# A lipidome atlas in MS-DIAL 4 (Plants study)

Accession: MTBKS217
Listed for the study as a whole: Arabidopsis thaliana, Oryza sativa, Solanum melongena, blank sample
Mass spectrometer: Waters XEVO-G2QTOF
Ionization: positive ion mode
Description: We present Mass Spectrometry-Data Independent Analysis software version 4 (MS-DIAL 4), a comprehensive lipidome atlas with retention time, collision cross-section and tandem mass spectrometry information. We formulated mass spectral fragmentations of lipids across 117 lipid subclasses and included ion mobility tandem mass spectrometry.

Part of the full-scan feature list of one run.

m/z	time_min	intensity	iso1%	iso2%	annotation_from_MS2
285.221	2.09	3.3e3	20	-
566.381	2.14	4.9e5	29	6
588.363	2.14	4.2e3	25	-
383.315	2.15	3.4e3	20	-
629.258	2.17	8.7e3	51	23
628.254	2.17	6.1e3	-	-
280.263	2.22	4.3e3	25	-
372.309	2.26	1.7e4	36	-
264.238	2.26	2.8e3	-	-
355.283	2.29	6.8e4	25	3
263.237	2.29	3.9e4	22	-
377.265	2.29	3.6e4	26	-
337.273	2.29	2.2e4	22	-	C21H37O3+
245.226	2.29	9.8e3	-	-
393.239	2.29	3.3e3	-	-
593.274	2.35	1.1e4	42	-
646.459	2.35	6.9e3	59	-
796.516	2.35	2.9e3	44	16
826.521	2.36	6.6e3	-	-
256.264	2.38	3.0e4	18	-
1066.681	2.41	6.4e3	-	-
784.477	2.42	7.9e3	43	-
566.399	2.44	4.3e3	-	-
1154.003	2.45	2.9e3	219	-
638.436	2.48	3.6e3	-	-
282.279	2.50	1.1e5	21	-
331.283	2.50	2.6e4	22	-
563.549	2.50	6.8e3	-	-
748.475	2.53	3.9e3	-	-
601.422	2.56	3.2e5	38	8	C40H57O4+
600.416	2.56	1.5e5	-	-
583.413	2.56	6.8e4	42	10
565.403	2.56	2.2e4	46	15
181.123	2.56	8.4e3	-	-
829.544	2.56	3.9e3	-	-
599.408	2.59	6.4e3	-	-
636.423	2.59	5.3e3	-	-
415.297	2.59	3.6e3	-	-
1149.335	2.62	2.9e4	-	-
1148.998	2.62	2.9e4	41	-
1149.670	2.62	2.2e4	-	-
357.299	2.62	2.1e4	-	-
796.522	2.68	1.3e4	48	-
780.525	2.68	1.1e4	-	-
778.506	2.68	6.8e3	48	-
785.478	2.68	5.4e3	-	-
745.488	2.71	6.4e3	44	-
601.424	2.72	5.0e5	41	9	C40H57O4+
228.196	2.74	1.1e4	-	-
804.539	2.74	5.0e3	47	-
986.605	2.74	4.3e3	54	15
842.549	2.74	3.6e3	51	-
383.313	2.75	3.8e3	-	-
400.341	2.75	3.4e3	-	-
810.526	2.75	3.0e3	54	30
599.410	2.77	5.5e3	-	-
762.489	2.81	2.4e4	37	8
822.562	2.81	6.2e3	50	-
848.579	2.86	2.2e4	49	-
433.795	2.86	4.1e3	59	-
441.794	2.86	4.0e3	-	-
311.236	2.86	3.8e3	-	-
284.294	2.88	4.7e4	19	-
228.195	2.88	9.6e3	-	-
818.551	2.90	2.8e3	-	-
806.532	2.92	2.5e4	54	-
820.541	2.92	3.6e3	47	-
796.544	2.95	3.5e3	40	-
812.536	2.95	3.4e3	-	-
776.505	2.96	1.3e4	41	15
1066.228	2.96	8.2e3	133	-
310.310	2.96	6.8e3	-	-
1072.571	2.96	4.8e3	31	-
824.553	2.99	9.1e3	-	-
359.315	3.00	8.0e3	22	-
828.491	3.00	4.6e3	-	-
381.298	3.00	3.3e3	-	-
379.266	3.00	3.0e3	32	-
829.491	3.01	4.2e3	28	-
441.794	3.02	2.8e3	53	-
850.593	3.04	2.7e4	52	16
385.332	3.04	2.5e4	-	-
367.319	3.04	8.4e3	-	-
407.312	3.04	8.0e3	-	-
434.804	3.04	4.9e3	16	-
341.340	3.04	4.2e3	17	-
442.801	3.04	3.8e3	75	-
585.428	3.10	3.6e4	38	7
808.546	3.10	3.1e4	48	-
584.420	3.10	1.4e4	-	-
812.516	3.10	3.9e3	-	-
788.540	3.13	4.3e3	38	-
436.343	3.13	3.9e3	25	-
424.795	3.13	3.2e3	67	-
391.283	3.17	7.0e5	24	4
149.024	3.17	5.8e4	9	-
279.159	3.17	3.9e4	18	-
167.035	3.17	2.9e4	-	-
799.587	3.17	2.6e4	-	-
449.336	3.17	1.3e4	-	-
